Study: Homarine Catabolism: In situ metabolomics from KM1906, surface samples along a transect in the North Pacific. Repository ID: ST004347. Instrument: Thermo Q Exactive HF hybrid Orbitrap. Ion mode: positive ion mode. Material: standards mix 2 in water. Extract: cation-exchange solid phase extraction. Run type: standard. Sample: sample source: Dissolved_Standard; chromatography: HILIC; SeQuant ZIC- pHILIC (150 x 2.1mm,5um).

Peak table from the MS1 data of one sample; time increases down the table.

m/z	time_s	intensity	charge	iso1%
98.061	410	4.8e4	-	-
198.149	410	4.3e4	-	-
367.208	410	3.9e4	-	-
211.170	410	3.7e4	-	-
167.093	410	3.2e4	-	-
168.099	411	1.3e5	-	-
325.114	411	7.8e4	-	-
217.107	411	5.6e4	-	-
215.088	411	5.0e4	-	-
89.071	411	4.8e4	-	-
66.035	411	3.8e4	-	-
441.104	412	1.1e5	-	-
352.042	412	5.4e4	-	-
399.251	412	4.3e4	-	-
126.702	413	8.9e4	-	-
127.446	413	8.4e4	-	-
217.986	413	5.8e4	-	-
329.280	413	5.7e4	-	-
316.285	413	5.1e4	-	-
155.107	413	3.9e4	-	-
227.285	414	6.6e4	-	-
371.327	414	5.3e4	-	-
60.058	414	4.8e4	-	-
320.150	414	6.2e4	-	-
116.071	414	6.0e4	-	-
422.111	416	1.5e5	-	-
122.097	416	8.1e4	-	-
449.385	416	7.4e4	-	-
107.071	416	7.1e4	-	-
230.021	416	6.6e4	-	-
131.118	416	6.3e4	-	-
112.359	416	6.3e4	-	-
436.343	416	5.6e4	-	-
190.958	416	4.3e4	-	-
209.154	416	3.8e4	-	-
323.139	417	7.2e4	-	-
104.108	417	5.7e4	-	-
181.053	418	4.8e4	-	-
212.165	418	4.2e4	-	-
318.951	419	5.8e4	-	-
